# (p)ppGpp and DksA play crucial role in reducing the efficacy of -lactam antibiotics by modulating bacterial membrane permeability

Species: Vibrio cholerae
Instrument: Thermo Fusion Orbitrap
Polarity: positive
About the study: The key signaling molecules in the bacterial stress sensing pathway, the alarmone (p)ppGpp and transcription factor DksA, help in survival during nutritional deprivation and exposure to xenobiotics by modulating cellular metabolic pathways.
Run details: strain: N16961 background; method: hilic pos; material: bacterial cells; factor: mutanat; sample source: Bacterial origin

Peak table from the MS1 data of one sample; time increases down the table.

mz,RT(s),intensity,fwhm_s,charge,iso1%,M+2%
185.0214,332,5.7e3,30,-,-,-
141.0659,332,5.5e3,13,-,-,-
272.2465,334,3.5e4,5,-,-,-
136.0757,334,2.8e4,9,-,-,-
165.0546,334,2.5e4,9,-,-,-
199.0012,334,2.5e4,18,-,-,-
340.2707,334,2.2e4,7,-,-,-
268.1656,334,1.5e4,9,-,-,-
119.0162,334,1.0e4,11,-,-,-
203.0217,334,9.1e3,7,-,-,-
213.9345,334,7.7e3,34,-,-,-
169.0374,334,6.8e3,37,-,-,-
235.1904,334,4.8e3,28,-,-,-
165.0509,336,6.2e4,57,-,-,-
322.9695,336,5.2e4,9,-,-,-
306.9956,336,2.3e4,9,-,-,-
396.9022,336,1.6e4,7,-,-,-
269.0396,336,1.3e4,9,-,-,-
384.1532,336,1.3e4,11,-,-,-
380.9282,336,1.2e4,7,-,-,-
148.0393,336,1.1e4,7,-,-,-
223.1189,336,1.0e4,7,-,-,-
330.9151,336,9.4e3,14,-,-,-
398.8996,336,8.7e3,7,-,-,-
431.2866,336,8.2e3,7,-,-,-
241.0085,336,7.6e3,11,-,-,-
404.8477,336,6.8e3,11,-,-,-
245.1245,336,5.7e3,7,-,-,-
422.1091,336,5.4e3,7,-,-,-
351.3300,336,4.4e3,32,-,-,-
285.0136,338,5.9e4,9,-,-,-
473.2647,338,2.7e4,12,1,31,-
205.1183,338,2.3e4,7,-,-,-
213.1710,338,1.4e4,7,-,-,-
141.0053,338,1.3e4,34,-,-,-
214.0387,338,9.0e3,7,-,-,-
220.1544,338,8.9e3,9,-,-,-
191.8871,338,6.0e3,39,-,-,-
125.1074,338,5.0e3,30,-,-,-
191.9824,340,3.5e4,7,-,-,-
